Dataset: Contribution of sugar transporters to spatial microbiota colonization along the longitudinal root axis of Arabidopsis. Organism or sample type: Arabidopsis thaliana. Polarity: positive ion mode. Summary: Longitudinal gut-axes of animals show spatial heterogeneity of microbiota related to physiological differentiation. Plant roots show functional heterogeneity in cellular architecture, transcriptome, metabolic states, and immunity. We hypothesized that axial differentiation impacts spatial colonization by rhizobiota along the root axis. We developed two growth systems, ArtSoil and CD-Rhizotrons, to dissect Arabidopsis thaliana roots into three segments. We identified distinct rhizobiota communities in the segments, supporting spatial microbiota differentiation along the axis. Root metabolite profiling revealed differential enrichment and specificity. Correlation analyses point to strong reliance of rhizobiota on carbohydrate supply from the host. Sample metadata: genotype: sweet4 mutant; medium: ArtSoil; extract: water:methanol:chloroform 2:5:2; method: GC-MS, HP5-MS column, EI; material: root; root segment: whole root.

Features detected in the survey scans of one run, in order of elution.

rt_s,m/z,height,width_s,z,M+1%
432,99.0,3.0e3,2,-,-
432,160.0,2.5e3,2,-,-
433,173.0,3.8e3,2,-,-
433,111.0,3.5e3,2,-,-
435,137.0,3.6e3,2,-,-
435,138.0,2.1e3,2,1,16
436,129.0,2.1e3,2,-,-
436,170.0,2.3e3,2,-,-
436,146.1,4.8e3,1,-,-
436,188.1,3.2e3,1,1,23
437,165.0,2.1e3,1,-,-
437,267.0,7.1e3,1,1,25
437,357.0,2.0e3,1,1,37
437,355.1,7.8e3,1,-,-
437,356.1,3.2e3,1,-,-
437,167.0,2.0e3,2,-,-
437,152.0,6.1e3,2,1,19
438,139.9,1.5e3,1,-,-
439,71.1,6.3e3,2,-,-
440,191.0,2.8e3,2,-,-
441,116.0,2.0e3,2,-,-
442,115.1,4.5e3,2,-,-
442,201.1,2.0e3,2,1,25
443,129.0,2.7e3,3,-,-
443,117.0,9.4e3,2,-,-
444,128.1,6.1e3,2,-,-
445,267.0,4.6e3,1,1,31
445,355.1,4.3e3,1,-,-
445,356.0,1.8e3,1,-,-
446,159.0,2.3e3,1,-,-
446,216.1,5.6e3,2,-,-
446,114.0,3.3e3,1,-,-
446,217.0,1.7e3,2,-,-
446,188.0,6.2e3,1,-,-
446,189.0,2.0e3,1,-,-
447,102.0,2.6e3,2,-,-
447,116.0,2.2e3,3,-,-
448,129.0,2.6e3,2,-,-
448,99.0,2.4e3,3,-,-
448,178.0,7.7e3,1,-,-
448,82.5,7.5e3,1,-,-
448,117.0,6.1e3,2,-,-
448,150.0,4.5e3,2,-,-
448,105.0,4.3e3,2,-,-
448,136.0,3.9e3,2,-,-
448,179.0,3.5e3,3,-,-
448,104.0,3.2e3,2,-,-
448,151.0,2.0e3,2,-,-
448,121.9,1.8e3,1,-,-
448,195.1,1.2e4,1,1,20
448,152.0,2.1e3,2,-,-
450,89.0,4.2e3,2,-,-
451,189.0,3.0e3,2,-,-
451,249.0,9.6e3,1,1,27
451,250.9,3.8e3,1,1,22
451,193.0,2.5e3,1,1,22
451,170.1,2.3e3,2,-,-
451,285.0,2.1e3,2,1,19
451,353.0,1.8e3,1,1,37
451,191.0,4.6e3,2,-,-
451,87.0,3.5e3,2,-,-
451,205.0,2.3e3,2,-,-
451,146.1,4.9e3,2,-,-
451,188.0,2.5e3,2,-,-
452,187.1,4.0e3,2,-,-
453,355.1,3.2e3,1,1,24
453,66.9,3.0e3,11,-,-
453,99.0,2.5e3,2,-,-
453,124.1,2.1e3,1,-,-
453,82.0,2.1e3,2,-,-
453,95.0,1.6e3,2,-,-
453,97.0,4.3e3,2,-,-
453,68.1,3.3e3,2,-,-
453,109.0,2.9e3,2,-,-
453,98.0,5.5e3,2,-,-
453,113.0,2.7e3,3,-,-
453,137.0,1.9e3,2,-,-
454,133.0,1.2e4,2,-,-
454,211.0,8.5e3,1,1,17
454,135.0,6.0e3,2,-,-
454,195.0,4.9e3,1,1,24
454,89.0,3.1e3,2,-,-
454,118.9,2.3e3,3,-,-
454,225.0,1.5e3,1,-,-
454,256.1,7.9e3,1,1,18
455,168.0,1.8e3,2,-,-
456,166.0,2.5e3,2,-,-
456,151.0,3.9e3,2,-,-
458,355.0,1.7e3,2,-,-
458,241.0,2.6e3,2,1,17
458,187.0,1.7e3,2,-,-
460,266.9,2.5e3,1,-,-
460,355.0,2.2e3,1,-,-
460,102.0,1.1e4,2,-,-
460,103.0,9.3e3,3,-,-
460,146.1,7.3e3,2,-,-
460,86.0,6.7e3,2,-,-
460,191.1,5.5e3,1,-,-
460,104.0,5.1e3,2,-,-
460,100.0,4.9e3,2,-,-
460,176.0,4.7e3,1,-,-
460,101.0,3.6e3,2,-,-
460,171.0,2.4e3,2,-,-
460,177.0,2.1e3,1,-,-
460,162.0,2.0e3,2,-,-
460,192.0,1.5e3,2,-,-
461,119.0,6.0e3,1,-,-
461,99.0,3.6e3,2,-,-
461,116.0,2.9e3,2,-,-
461,218.0,2.0e3,2,-,-
461,189.0,1.5e3,1,-,-
461,253.0,9.6e3,1,1,21
461,225.1,3.7e3,1,1,24
461,236.9,3.2e3,1,1,18
461,227.0,3.1e3,1,1,19
463,188.0,3.1e3,1,-,-
463,172.0,2.0e3,1,-,-
463,139.0,1.1e4,2,-,-
463,216.0,3.6e3,2,-,-
463,183.0,1.6e3,2,-,-
464,140.0,4.3e3,2,-,-
464,114.0,1.7e3,2,-,-
464,141.1,3.8e3,2,-,-
464,128.0,2.6e3,2,-,-
464,66.9,2.5e3,8,-,-
464,210.0,1.8e3,2,-,-
464,170.2,1.1e4,1,1,15
464,99.1,1.0e4,1,-,-
464,84.1,1.0e4,1,-,-
464,113.1,9.7e3,1,-,-
464,98.1,9.5e3,1,-,-
464,112.1,7.5e3,1,-,-
464,83.0,4.8e3,2,-,-
464,97.0,4.1e3,2,-,-
464,82.0,1.8e3,2,-,-
468,201.0,1.5e3,1,-,-
468,82.0,2.4e3,2,-,-
468,228.0,1.6e3,1,-,-
468,112.1,9.1e3,2,-,-
468,181.0,6.7e3,2,1,18
468,152.0,1.5e3,2,-,-
469,169.1,3.0e3,2,-,-
472,89.0,2.5e3,2,-,-
472,84.0,1.8e3,2,-,-
472,216.1,1.5e3,1,-,-
472,145.0,1.4e3,2,-,-
473,98.0,2.4e3,2,-,-
473,113.0,2.2e3,2,-,-
473,71.1,7.7e3,2,-,-
473,112.1,2.0e3,2,-,-
473,99.0,1.8e3,4,-,-
475,103.9,1.6e3,2,-,-
475,63.0,3.9e3,2,-,-
475,88.0,3.2e3,2,-,-
475,121.0,1.8e3,1,-,-
475,72.0,1.3e4,2,-,-
475,285.1,1.0e4,2,1,21
475,118.0,7.0e3,2,-,-
475,91.0,6.2e3,2,-,-
475,116.0,4.9e3,2,-,-
475,108.0,4.7e3,2,-,-
475,142.9,4.0e3,2,-,-
475,86.0,3.2e3,2,-,-
475,198.0,2.2e3,1,-,-
475,232.0,2.1e3,1,-,-
475,200.0,1.9e3,2,1,22
475,120.0,1.7e3,2,-,-
475,203.9,1.5e3,2,-,-
476,61.0,2.7e3,3,-,-
476,195.0,1.8e3,2,-,-
476,132.0,5.8e3,2,-,-
476,215.1,8.6e3,1,1,19
476,83.1,3.9e3,2,-,-
476,145.0,1.7e3,2,-,-
476,95.0,1.9e3,9,-,-
478,249.0,2.3e3,1,1,26
478,117.0,1.2e4,2,-,-
478,369.1,1.2e4,1,1,37
478,265.0,3.8e3,1,1,27
479,156.0,9.7e3,2,1,14
479,141.1,1.7e3,2,-,-
479,71.1,7.0e3,2,-,-
479,85.1,5.2e3,2,-,-
479,70.0,4.0e3,2,-,-
479,99.0,1.9e3,2,-,-
480,86.0,2.9e3,2,-,-
480,100.0,8.1e3,2,-,-
480,128.0,3.7e3,2,-,-
480,246.1,3.1e3,1,1,27
480,101.0,2.8e3,2,-,-
480,129.0,1.8e3,4,-,-
482,139.0,1.9e3,1,-,-
482,193.1,8.3e3,2,1,22
483,105.0,4.0e3,2,-,-
483,133.0,7.5e3,2,-,-
485,98.0,1.7e3,2,-,-
485,227.1,4.4e3,2,-,-
485,217.0,2.8e3,2,-,-
486,211.0,2.5e3,2,-,-
489,180.0,5.1e3,1,1,13
